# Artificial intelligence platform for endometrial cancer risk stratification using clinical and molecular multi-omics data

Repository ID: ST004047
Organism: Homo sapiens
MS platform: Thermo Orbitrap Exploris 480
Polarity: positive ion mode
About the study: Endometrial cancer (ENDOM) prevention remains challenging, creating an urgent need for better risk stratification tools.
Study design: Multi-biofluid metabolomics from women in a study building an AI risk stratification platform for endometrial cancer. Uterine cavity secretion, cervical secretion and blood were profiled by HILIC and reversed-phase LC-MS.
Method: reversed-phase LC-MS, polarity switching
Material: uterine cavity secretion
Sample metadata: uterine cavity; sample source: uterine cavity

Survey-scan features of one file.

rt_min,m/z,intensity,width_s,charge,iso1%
6.56,451.172,6.9e5,7,-,-
6.57,647.234,1.2e6,11,-,-
6.58,250.178,1.2e7,4,1,15
6.58,228.196,8.5e6,3,1,14
6.58,193.159,1.6e6,3,-,-
6.58,175.148,1.4e6,4,-,-
6.58,211.169,1.3e6,3,-,-
6.58,81.070,1.0e6,34,-,-
6.58,95.086,8.9e5,5,-,-
6.58,109.101,6.9e5,7,-,-
6.60,271.188,2.1e6,4,-,-
6.60,283.154,1.8e6,4,-,-
6.60,619.239,1.4e6,4,-,-
6.60,332.315,9.3e5,3,-,-
6.61,285.071,1.1e7,4,1,15
6.61,223.096,7.2e6,5,1,14
6.61,589.229,6.0e6,4,1,30
6.61,307.053,3.8e6,5,1,15
6.61,263.089,3.8e6,4,1,17
6.61,611.211,1.9e6,4,1,38
6.61,569.134,1.6e6,3,-,-
6.61,547.153,1.4e6,3,-,-
6.61,414.300,1.3e6,5,-,-
6.61,591.116,1.3e6,3,-,-
6.61,392.030,1.2e6,5,-,-
6.61,241.081,8.0e5,3,-,-
6.61,270.279,6.6e5,3,-,-
6.63,416.258,3.7e6,4,1,33
6.63,310.272,1.3e6,5,-,-
6.64,342.264,5.1e6,5,1,21
6.65,649.250,5.2e6,5,1,38
6.65,255.159,2.0e6,3,-,-
6.65,277.141,9.1e5,3,-,-
6.65,195.138,7.5e5,3,-,-
6.65,275.123,7.3e5,3,-,-
6.66,225.149,1.1e6,4,-,-
6.66,671.233,1.0e6,4,-,-
6.67,75.055,3.2e6,17,-,-
6.67,478.197,1.6e6,10,1,26
6.67,330.264,7.0e5,3,-,-
6.68,385.310,7.5e5,3,-,-
6.69,244.264,4.8e6,4,1,17
6.69,140.104,1.3e6,98,-,-
6.69,740.214,1.2e6,4,1,63
6.69,451.147,8.5e5,4,-,-
6.69,699.200,8.4e5,4,-,-
6.70,70.362,5.3e6,5,-,-
6.70,70.474,2.0e6,5,-,-
6.70,677.219,1.6e6,5,1,43
6.70,353.230,1.5e6,13,-,-
6.70,671.208,1.1e6,3,-,-
6.70,72.805,1.0e6,5,-,-
6.70,762.195,8.4e5,4,-,-
6.70,637.356,7.9e5,5,-,-
6.70,333.152,6.7e5,5,-,-
6.71,98.984,6.8e6,5,-,-
6.71,663.266,1.5e6,5,1,56
6.71,299.269,1.4e6,3,-,-
6.71,792.567,7.5e5,9,1,76
6.72,255.073,2.1e6,4,-,-
6.72,601.265,1.3e6,5,1,34
6.72,277.055,9.1e5,3,-,-
6.74,212.237,3.7e6,4,-,-
6.74,748.541,1.7e6,5,1,25
6.74,313.237,7.3e5,11,-,-
6.75,200.164,2.8e6,7,-,-
6.75,647.271,1.0e6,5,-,-
6.75,704.515,9.4e5,11,-,-
6.75,413.136,8.5e5,4,-,-
6.76,687.226,2.2e6,6,1,39
6.76,277.118,7.8e5,5,-,-
6.76,531.223,6.4e5,5,-,-
6.77,102.091,8.1e6,8,-,-
6.77,477.346,6.2e6,3,1,31
6.77,665.245,4.7e6,5,1,40
6.77,412.284,1.5e6,3,-,-
6.77,172.170,1.4e6,3,-,-
6.77,491.359,1.3e6,3,-,-
6.77,295.227,1.1e6,11,-,-
6.77,493.374,1.1e6,4,-,-
6.77,488.298,1.1e6,3,-,-
6.77,430.295,9.2e5,4,-,-
6.77,83.086,8.8e5,58,-,-
6.78,615.244,3.6e6,5,-,-
6.78,773.493,2.0e6,3,-,-
6.78,414.215,1.8e6,3,-,-
6.78,292.202,1.2e6,3,-,-
6.78,394.270,6.5e5,3,-,-
6.79,616.463,1.3e6,9,-,-
6.79,660.488,1.1e6,9,1,37
6.79,572.436,9.4e5,11,-,-
6.80,290.269,7.9e6,4,1,17
6.80,254.248,2.1e6,4,-,-
6.80,637.226,6.9e5,5,-,-
6.81,616.248,1.4e6,7,-,-
6.81,329.005,1.2e6,3,-,-
6.81,310.235,9.6e5,4,-,-
6.81,971.784,8.9e5,5,-,-
6.81,521.272,6.7e5,4,-,-
6.82,971.284,1.8e6,3,-,-
6.82,327.008,1.0e6,4,-,-
6.82,528.410,8.5e5,9,-,-
6.82,251.000,7.7e5,3,-,-
6.83,246.152,6.3e6,9,1,13
6.83,971.033,1.9e6,4,2,109
6.85,254.115,7.3e6,4,1,13
6.85,188.070,2.7e6,4,-,-
6.85,203.094,1.9e6,3,-,-
6.85,480.213,9.1e5,3,-,-
6.85,204.102,9.1e5,4,-,-
6.85,456.332,7.8e5,4,-,-
6.86,86.096,9.2e6,5,-,-
6.86,75.055,3.4e6,3,-,-
6.86,286.144,2.8e6,8,1,16
6.87,287.139,2.1e6,3,-,-
6.87,599.249,1.4e6,6,1,37
6.87,346.331,1.3e6,4,-,-
6.87,617.259,8.5e5,6,1,34
6.87,621.232,7.1e5,3,-,-
6.88,534.316,5.4e6,6,1,33
6.88,256.300,2.8e6,5,1,23
6.89,324.287,2.0e6,4,-,-
6.89,392.279,7.3e5,7,-,-
6.89,475.242,7.0e5,5,-,-
6.90,304.284,8.7e6,4,1,19
6.90,647.270,2.5e6,5,1,37
6.90,386.290,7.3e5,6,-,-
6.90,603.245,7.2e5,3,-,-
6.91,469.183,1.4e6,4,1,35
6.91,429.190,1.0e6,5,-,-
6.91,172.169,8.0e5,3,-,-
6.92,368.279,6.0e6,4,1,21
6.93,313.321,1.1e6,5,-,-
6.95,437.193,1.8e6,4,1,25
6.95,415.211,1.8e6,3,-,-
6.95,280.264,1.8e6,4,-,-
6.95,302.215,6.6e5,3,-,-
6.96,547.218,1.2e7,5,1,32
6.96,258.279,9.1e6,5,1,19
6.96,255.064,4.5e6,4,1,13
6.96,569.200,3.7e6,5,1,37
6.96,530.191,1.6e6,5,1,34
6.96,529.208,1.6e6,4,1,16
6.96,473.264,1.1e6,4,-,-
6.96,163.039,6.5e5,3,-,-
6.97,340.041,9.0e5,4,-,-
6.97,356.279,8.5e5,5,-,-
6.97,311.185,7.7e5,3,-,-
6.97,457.324,6.9e5,4,-,-
6.99,86.096,9.4e6,11,-,-
6.99,297.133,9.2e6,7,1,18
6.99,469.162,1.8e6,7,-,-
6.99,224.187,8.0e5,3,-,-
7.00,269.175,1.2e6,3,-,-
7.00,808.561,8.1e5,2,-,-
7.01,344.279,1.1e7,4,1,19
7.01,104.107,4.0e6,55,-,-
7.01,663.266,7.2e5,8,-,-
7.02,764.536,1.3e6,4,1,45
7.03,469.182,1.0e6,4,-,-
7.03,228.269,9.5e5,5,-,-
7.04,133.065,3.5e6,9,1,10
7.04,720.510,2.6e6,4,1,34
7.04,209.154,1.9e6,3,-,-
7.04,269.129,1.7e6,4,1,22
7.04,279.123,1.4e6,9,1,25
7.04,468.272,8.9e5,3,-,-
7.06,676.483,3.2e6,4,1,35
7.06,431.206,1.3e6,4,1,23
7.07,489.225,9.5e5,3,-,-
7.07,484.269,8.5e5,4,-,-
7.07,660.489,8.4e5,4,-,-
7.07,209.117,8.3e5,5,-,-
7.07,217.105,7.7e5,37,-,-
7.08,86.096,9.3e6,5,-,-
7.08,679.584,7.5e6,4,1,45
7.08,583.756,7.2e6,4,1,10
7.08,90.091,3.4e6,62,-,-
7.08,1165.502,1.6e6,3,1,67
7.08,307.188,8.6e5,5,-,-
7.08,105.070,7.8e5,12,-,-
7.09,119.085,1.0e7,2,-,-
7.09,632.458,3.9e6,4,1,28
7.09,272.295,3.4e6,4,1,19
7.09,295.260,1.8e6,4,-,-
7.09,430.274,1.6e6,3,1,24
7.09,637.413,6.7e5,4,-,-
7.10,432.238,7.3e6,4,1,26
7.10,605.237,5.0e6,6,1,35
7.10,281.138,4.2e6,4,-,-
7.10,516.295,2.6e6,3,1,27
7.10,851.397,2.2e6,3,1,55
7.10,627.218,9.5e5,4,1,42
7.11,86.097,1.1e7,5,-,-
7.11,104.107,4.8e6,7,-,-
7.11,135.080,4.1e6,4,1,12
7.11,588.431,4.0e6,4,1,30
7.11,447.310,2.8e6,4,1,25
7.11,120.089,2.0e6,4,-,-
7.11,107.086,2.0e6,4,-,-
7.11,412.306,2.0e6,4,1,28
7.11,295.118,1.5e6,4,-,-
7.11,91.054,1.5e6,4,-,-
7.11,397.201,1.4e6,4,-,-
7.11,538.350,1.0e6,5,-,-
7.11,593.386,7.2e5,3,-,-
7.11,572.436,6.7e5,4,-,-
7.12,267.123,8.4e5,3,-,-
7.13,544.405,3.9e6,3,1,36
7.13,346.009,1.2e6,77,-,-
7.13,189.086,9.0e5,3,-,-
7.13,806.568,6.5e5,5,-,-
7.15,530.192,2.1e6,4,1,36
7.15,102.125,2.1e6,3,-,-
7.15,339.154,1.4e6,4,-,-
7.15,259.167,1.0e6,4,-,-
7.15,549.361,8.3e5,5,-,-
7.15,201.164,8.2e5,3,-,-
7.16,316.321,9.8e6,4,1,24
7.16,500.379,3.9e6,4,1,26
7.16,496.339,2.2e6,4,1,31
7.16,728.515,1.3e6,3,1,32
7.16,524.371,1.2e6,5,-,-
7.16,260.168,8.6e5,12,-,-
7.17,72.081,4.1e6,68,-,-
7.17,433.331,9.8e5,3,-,-
7.17,1102.310,9.8e5,8,-,-
7.17,505.334,7.7e5,3,-,-
7.17,704.515,6.7e5,7,-,-
7.18,76.076,3.3e6,58,-,-
7.18,358.332,7.0e5,4,-,-
7.18,431.277,6.7e5,3,-,-
7.19,456.353,3.1e6,3,1,22
7.19,355.263,2.3e6,5,1,27
7.19,172.170,8.7e5,3,-,-
7.19,1102.184,7.6e5,6,-,-
7.19,373.274,7.6e5,3,-,-
7.20,684.488,8.3e5,6,1,37
7.21,358.295,3.4e6,4,1,21
7.21,616.463,8.0e5,4,1,30
7.21,284.295,7.9e5,6,-,-
7.22,412.327,1.7e6,3,-,-
7.22,851.397,1.6e6,3,1,45
7.22,640.463,1.3e6,5,1,36
7.22,417.282,7.0e5,3,-,-
7.23,240.232,6.2e6,4,1,16
7.23,343.295,4.9e6,3,1,19
7.23,365.277,3.6e6,3,1,20
7.23,394.295,2.6e6,3,1,42
7.23,272.295,1.5e6,5,-,-
7.23,388.306,1.2e6,4,-,-
7.23,599.250,7.4e5,5,-,-
7.25,453.188,1.0e7,4,1,27
7.25,332.331,2.3e6,5,1,24
7.25,431.206,1.9e6,4,1,28
7.25,279.123,1.3e6,5,-,-
7.25,469.162,1.1e6,3,-,-
7.26,594.160,1.8e6,3,1,33
7.26,596.436,1.1e6,6,1,40
7.26,373.256,1.1e6,3,-,-
7.26,351.274,8.9e5,3,-,-
7.26,368.301,7.9e5,3,-,-
7.26,385.201,7.7e5,3,-,-
7.26,443.254,7.5e5,3,-,-
7.26,577.133,6.9e5,3,-,-
7.27,541.420,7.3e5,3,-,-
7.28,159.117,1.1e6,3,-,-
7.29,414.300,1.2e7,5,1,31
7.29,86.097,1.1e7,9,-,-
7.29,472.303,6.6e6,5,1,28
7.29,432.311,3.0e6,5,1,31
7.29,494.285,2.8e6,5,1,36
7.29,84.081,2.2e6,8,-,-
7.29,301.141,8.7e5,4,-,-
7.29,307.248,7.8e5,3,-,-
7.29,329.230,7.3e5,3,-,-
7.29,557.365,6.6e5,6,-,-
7.30,370.295,8.4e6,4,1,26
7.30,447.310,1.7e6,5,1,31
7.30,552.410,9.5e5,7,-,-
7.30,339.268,8.3e5,4,-,-
7.31,72.081,3.9e6,3,-,-
7.31,117.110,2.1e6,66,-,-
7.31,392.254,1.3e6,3,-,-
7.31,508.384,1.0e6,5,-,-
7.32,285.204,1.8e6,3,-,-
7.32,313.102,1.4e6,3,-,-
7.32,263.222,1.1e6,3,-,-
7.32,322.271,7.2e5,4,-,-
7.33,300.290,3.8e6,5,1,22
7.33,209.117,3.0e6,5,1,15
7.33,251.128,1.2e6,3,-,-
7.33,335.084,8.6e5,4,-,-
7.33,252.269,7.6e5,5,-,-
7.33,513.339,6.8e5,6,-,-
7.34,85.028,8.4e5,4,-,-
7.34,464.358,8.0e5,6,-,-
7.34,203.107,6.8e5,3,-,-
7.36,86.096,1.2e7,3,-,-
7.36,221.117,3.2e6,4,1,11
7.36,175.112,1.4e6,4,-,-
7.36,354.227,1.3e6,4,1,27
7.36,277.180,1.3e6,3,-,-
7.36,359.182,7.7e5,4,-,-
7.36,469.313,6.8e5,7,-,-
7.37,76.076,3.8e6,10,-,-
7.37,241.177,2.0e6,3,-,-
7.37,337.235,6.7e5,17,-,-
7.38,72.081,4.3e6,9,-,-
7.38,669.457,7.1e5,3,2,59
7.39,480.213,1.7e6,4,1,30
7.39,647.445,1.2e6,4,2,62
7.39,425.287,6.4e5,6,-,-
7.40,496.340,3.5e6,3,1,24
7.40,625.432,2.0e6,4,2,65
7.40,524.371,1.8e6,3,-,-
7.40,806.568,1.3e6,3,-,-
7.40,451.172,1.2e6,4,1,30
7.40,518.321,1.1e6,3,-,-
7.41,302.269,1.5e6,9,-,-
7.41,284.331,1.2e6,7,1,28
7.41,277.216,9.5e5,11,-,-
7.42,76.076,4.1e6,6,-,-
7.42,335.219,2.6e6,10,1,19
7.42,295.227,1.5e6,9,-,-
7.43,540.366,5.1e6,5,1,29
7.43,603.419,2.7e6,4,2,61
7.43,562.348,1.7e6,4,1,29
7.44,581.406,3.8e6,4,2,49
7.44,396.311,3.2e6,4,1,27
7.44,313.237,7.7e5,7,-,-
7.44,327.078,7.3e5,3,-,-
7.44,971.500,7.1e5,5,-,-
7.47,559.392,5.2e6,4,2,64
7.47,414.300,3.6e6,5,1,31
7.47,472.303,1.7e6,5,-,-
7.47,309.206,1.1e6,3,-,-
7.47,222.149,1.0e6,3,-,-
7.47,494.285,9.0e5,4,-,-
7.47,432.311,8.6e5,5,1,29
7.47,341.352,6.4e5,5,-,-
7.48,464.283,2.3e6,5,1,29
7.48,528.866,1.1e6,3,2,44
7.48,539.857,8.3e5,3,-,-
7.48,522.286,7.1e5,3,-,-
7.49,537.379,7.5e6,5,2,55
7.49,317.157,2.3e6,3,-,-
7.49,286.311,1.8e6,5,-,-
7.49,370.295,1.1e6,5,-,-
7.49,414.321,7.5e5,7,1,38
7.50,318.300,2.8e6,5,1,22
7.50,253.129,1.1e6,3,-,-
7.50,514.394,7.1e5,3,-,-
7.51,86.097,1.2e7,17,-,-
7.51,515.366,9.9e6,4,2,55
7.51,399.216,1.6e6,3,1,28
7.51,1012.699,1.2e6,4,1,52
7.51,517.844,1.1e6,4,2,51
7.52,84.081,2.3e6,10,-,-
7.52,506.853,1.3e6,4,2,58
7.52,457.269,1.2e6,4,-,-
7.53,968.672,2.3e6,4,1,47
7.53,484.840,2.1e6,4,2,59
7.53,356.352,1.4e6,4,-,-
7.53,1110.284,8.8e5,15,-,-
7.53,495.831,8.6e5,5,-,-
7.54,90.091,3.6e6,15,-,-
7.54,402.358,2.9e6,5,1,28
7.54,215.102,1.0e6,3,-,-
7.55,102.091,1.0e7,50,-,-
7.55,924.646,5.2e6,4,1,42
7.55,462.827,3.9e6,3,2,43
7.55,221.117,1.6e6,3,-,-
7.55,473.818,1.1e6,4,2,53
7.55,307.227,1.1e6,3,-,-
7.55,929.602,1.0e6,3,1,43
7.55,347.219,7.1e5,4,-,-
7.55,582.142,7.0e5,3,-,-
7.57,242.284,1.2e6,5,-,-
7.58,880.620,8.3e6,4,1,48
7.58,440.814,5.8e6,4,2,47
7.58,332.316,3.5e6,5,1,24
7.58,885.575,1.6e6,5,1,28
7.58,451.804,1.2e6,5,2,46
7.58,570.884,6.5e5,4,2,93
7.59,323.159,3.4e6,3,1,18
7.59,740.827,1.2e6,3,-,-
7.59,223.064,8.2e5,3,-,-
7.59,560.129,7.9e5,3,-,-
7.60,418.801,6.7e6,3,2,45
7.60,841.549,2.4e6,3,1,40
7.60,455.254,2.0e6,4,1,32
7.60,397.201,1.4e6,4,-,-
7.60,726.152,1.3e6,3,3,82
7.60,429.792,1.3e6,3,2,39
7.60,548.872,1.2e6,3,2,59
7.60,133.065,9.4e5,5,-,-
7.60,410.288,7.3e5,2,-,-
7.60,419.182,7.1e5,3,-,-
7.61,413.196,1.0e6,4,-,-
